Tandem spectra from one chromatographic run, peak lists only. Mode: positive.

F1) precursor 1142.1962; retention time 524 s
strong (>30%): 810.5973 811.6005 1142.1937
medium (5-30%): 146.9784 184.0763 221.0714 299.0646 627.5313 751.5308 752.4775 752.5308 809.6068 810.4699 812.6136 813.6177 868.5045 878.5635 879.6063
weak (<5%): 158.9705 244.9787 313.2497 522.2318 628.5659 677.4621 749.5193 810.3506

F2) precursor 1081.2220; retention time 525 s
strong (>30%): 810.6025 1081.2239
medium (5-30%): 811.5978
weak (<5%): 146.9805 239.0895 299.0657 355.0703 356.0800 627.5302 628.5361 749.5175 751.5300 752.4896 752.5422 808.5851 809.5917 812.6129 878.5824

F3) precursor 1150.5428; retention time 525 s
strong (>30%): 810.5970 811.6013
medium (5-30%): 146.9817 184.0708 627.5424 751.5175 752.5160 753.5206 808.5570 809.5856 812.5882 813.6068 878.5897 879.5859 1147.1910
weak (<5%): 467.2407 627.4354 627.4938 809.6644 810.3132 878.5121 880.5402 1146.1965

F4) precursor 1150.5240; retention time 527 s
strong (>30%): 810.5993 811.5986
medium (5-30%): 146.9828 184.0659 627.5433 751.5251 752.5400 753.5303 782.5962 808.5878 810.4858 812.6010 878.5521 878.6029 879.5944 1146.2137
weak (<5%): 138.0556 146.9674 605.5576 810.3925 811.4462 877.6450

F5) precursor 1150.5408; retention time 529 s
strong (>30%): 810.5886 811.6050
medium (5-30%): 146.9832 167.0577 184.0713 226.9425 415.0240 550.0013 627.5240 751.4462 751.5250 752.5259 782.4889 782.5624 808.5689 809.5777 810.3383 810.4808 812.5414 812.6026 813.6102 876.5657 878.5541 878.5913 879.5854 880.5903 1146.1427 1147.1923

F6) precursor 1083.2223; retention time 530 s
strong (>30%): 810.5939 811.6034 1081.2236 1083.2258
medium (5-30%): 146.9835 184.0744 627.5228 628.5320 751.5281 752.5273 808.5841 812.6057 878.5841
weak (<5%): 751.4225 1081.0421

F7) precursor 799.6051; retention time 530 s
strong (>30%): 184.0729
medium (5-30%): 146.9819 185.0770 751.5266 788.6126
weak (<5%): 627.5355 789.6189

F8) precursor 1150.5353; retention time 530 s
strong (>30%): 810.5974 811.6106
medium (5-30%): 146.9837 184.0741 627.5157 751.5151 752.5300 808.5924 810.4103 810.4902 811.4875 812.6042 878.5092 878.5887 879.5923 1146.1820
weak (<5%): 146.9604 415.0382 751.4514 782.5614 809.6321

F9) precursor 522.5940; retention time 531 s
strong (>30%): 522.5955
medium (5-30%): 184.0739 184.8870 231.2235 270.3090 298.3374
weak (<5%): 225.0325 252.8701 270.2617 299.0600

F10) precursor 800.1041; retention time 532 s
strong (>30%): 184.0731
medium (5-30%): 146.9800 788.6177 789.6125
weak (<5%): 185.0735 751.5221

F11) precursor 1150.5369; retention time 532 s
strong (>30%): 810.6001 811.6073
medium (5-30%): 146.9850 184.0702 627.5399 751.5270 752.5392 808.5715 810.4189 810.4660 811.4827 812.5963 878.5741 879.6161
weak (<5%): 241.0922 540.8698 564.0646 782.5568 809.8273

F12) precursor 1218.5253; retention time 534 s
strong (>30%): 810.6016 811.5946
medium (5-30%): 146.9768 184.0715 605.5688 627.5134 628.5392 751.5227 752.5464 782.5446 782.5883 788.6187 808.4695 808.5693 809.5577 810.4152 810.4692 812.5568 812.6116 836.6031 836.6536 837.6537 878.5842 879.5505 880.5794 1215.1940 1215.2444 1216.1992

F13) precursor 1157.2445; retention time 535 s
strong (>30%): 1155.2467 1157.2454
medium (5-30%): 752.5311 810.5891 811.6029
weak (<5%): 184.0793 226.9575 627.5328 812.6003

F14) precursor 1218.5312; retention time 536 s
strong (>30%): 810.5984 811.6076
medium (5-30%): 184.0751 608.8725 751.5324 752.5147 808.5341 808.5774 809.5939 810.4608 812.5389 812.5989 813.5887 836.6314 878.4826 878.5854 879.6072 1215.1951 1216.2147
weak (<5%): 777.5527 880.6195 881.5959

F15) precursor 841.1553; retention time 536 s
strong (>30%): 841.1568
medium (5-30%): 146.9812
weak (<5%): 167.0532 184.0725 200.9485 226.9500 239.0916 336.9212 362.9284 418.9648 430.8722 627.4801 627.5231 654.5804 655.5309 655.6158 751.5007 751.5374 752.5523 779.5508 808.5989 810.5515 810.6033 811.5955 837.6357 838.1865 838.6046 839.2092

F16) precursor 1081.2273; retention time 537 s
strong (>30%): 810.5992 811.6013 1081.2288
medium (5-30%): 146.9831 627.5231 751.5280 752.5297 808.5803 809.5975 812.6171
weak (<5%): 184.0728 809.5456 813.6197 878.5812

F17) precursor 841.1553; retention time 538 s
strong (>30%): 841.1588
medium (5-30%): 146.9822 226.9536
weak (<5%): 159.0110 184.0378 184.0698 200.9510 238.0889 357.0719 362.9242 467.2653 605.5557 625.5132 627.5071 627.5372 628.5230 654.5610 654.6024 751.5464 778.5712 779.5526 782.5775 810.5657 810.5994 811.6032 838.1855 838.6089 839.1917

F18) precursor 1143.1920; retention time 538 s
strong (>30%): 810.5969 811.5997 1141.2052 1143.1887
medium (5-30%): 146.9842 163.0215 184.0779 376.1098 627.5422 666.8601 750.4674 751.4628 751.5218 752.4590 752.5402 753.5330 808.5300 808.5836 809.5929 810.3917 810.4468 811.4254 811.4962 812.6042 836.5358 878.6199 880.6030 1141.0128

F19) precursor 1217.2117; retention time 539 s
strong (>30%): 810.5961 811.6107 1215.2131 1217.2064
medium (5-30%): 146.9832 216.9267 240.0918 627.5425 751.5165 752.5244 782.5169 782.5621 808.5883 809.5501 809.6106 810.4288 811.4413 812.5869 836.6260 853.6218 878.5898 879.6033 1215.1115 1215.3500
weak (<5%): 783.5711 810.3413 836.4947 876.5876

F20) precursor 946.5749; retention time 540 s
strong (>30%): 146.9828 751.5245 810.6000 811.6019
medium (5-30%): 200.9503 605.5604 606.5578 627.5361 628.4857 628.5402 749.5041 751.4355 752.5233 809.5913 812.6020
weak (<5%): 808.5156 808.5819

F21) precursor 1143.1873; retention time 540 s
strong (>30%): 810.6047 811.6129 1141.2034 1143.1865
medium (5-30%): 146.9852 184.0531 184.0757 226.9460 270.9638 305.9789 591.5317 627.5206 628.5289 749.4885 751.5066 751.5428 752.5261 782.5702 808.5984 809.5815 810.4421 812.5511 812.6097 868.5424 878.5244 878.5893 1140.7340 1140.9071

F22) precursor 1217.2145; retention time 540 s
strong (>30%): 810.5996 811.6024 1217.2280
medium (5-30%): 751.5075 751.5415 752.5321 808.5824 809.5974 812.6056 878.5291 878.5879 879.5992 946.5786 947.5836 1215.0298 1215.1958
weak (<5%): 184.0618 605.5217 628.5352 753.5472 811.3776 836.6332 876.5613 1082.5137

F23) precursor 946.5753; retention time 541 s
strong (>30%): 146.9836 627.5366 751.5271 810.5987 811.6038
medium (5-30%): 184.0760 226.9474 605.5557 606.5558 625.5151 628.5410 749.5170 752.5304 808.5831 810.4838 811.4854 812.6051
weak (<5%): 750.4926 753.4844 753.5423 809.5703 879.5746

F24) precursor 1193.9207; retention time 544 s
strong (>30%): 184.0708 788.6243 789.6284 810.6030 811.5995
medium (5-30%): 146.9804 216.9219 226.9526 371.0769 627.5231 718.8392 751.4604 751.5049 752.5306 782.5519 783.6167 784.5809 786.5701 790.6271 808.5672 809.6132 810.4760 812.6153 813.6058 878.5834 879.5895 946.5195 991.7661

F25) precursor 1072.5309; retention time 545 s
strong (>30%): 184.0728 751.5117 810.5972 811.5975
medium (5-30%): 146.9814 226.9537 498.9119 514.9020 584.8694 605.5502 618.7793 627.5112 628.5358 667.8513 752.5143 783.5476 808.5443 808.5801 809.6047 810.4263 810.5189 812.5812 868.5203 878.5627 1068.1791 1069.1450 1069.1982 1070.1765

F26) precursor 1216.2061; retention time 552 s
strong (>30%): 810.5952 811.6057 1216.2212
medium (5-30%): 146.9776 226.9541 608.8903 627.5037 628.5253 638.7450 751.5273 752.5132 782.5104 808.5787 809.6383 810.4055 811.4166 811.5144 812.5772 812.6262 836.5912 876.5480 878.5128 878.6002 879.5900 879.6457 946.5690 947.5935 1012.5577

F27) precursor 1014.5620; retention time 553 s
strong (>30%): 810.5981 811.5970
medium (5-30%): 146.9835 627.5218 751.5191 752.4965 752.5321 808.6013 810.4549 812.6039
weak (<5%): 628.5339 751.3889

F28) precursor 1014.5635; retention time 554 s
strong (>30%): 751.5135 810.6027 811.6011
medium (5-30%): 146.9823 200.9441 226.9485 336.9263 605.5556 627.5277 628.5404 752.5283 808.5779 809.5834 810.4062 810.4667 811.4634 812.6013 813.6033 878.5817
weak (<5%): 753.5309 812.5052 879.6046

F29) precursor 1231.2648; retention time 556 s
strong (>30%): 810.5997 811.5973 1229.2772 1231.2701
medium (5-30%): 146.9831 158.9630 200.9518 226.9484 239.0885 336.9341 357.0531 378.9112 430.8829 627.5197 627.5673 751.5093 752.5288 782.5627 808.5790 811.5231 812.5961 878.6085 879.6079 1157.6980 1229.0680
weak (<5%): 372.1040 752.8168 890.5744

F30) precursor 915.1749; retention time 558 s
strong (>30%): 915.1761
medium (5-30%): 146.9806 226.9568 810.5859
weak (<5%): 158.9617 200.9541 216.9185 223.0618 232.9069 305.9710 306.9746 336.9285 355.0772 356.0717 364.9120 420.8853 422.8808 436.8755 438.8468 472.9044 540.8736 627.5303 723.5201 751.5310 752.5158 782.5742 783.5764 811.6035

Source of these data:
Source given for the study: animalia
Instrument: maXis
Preparation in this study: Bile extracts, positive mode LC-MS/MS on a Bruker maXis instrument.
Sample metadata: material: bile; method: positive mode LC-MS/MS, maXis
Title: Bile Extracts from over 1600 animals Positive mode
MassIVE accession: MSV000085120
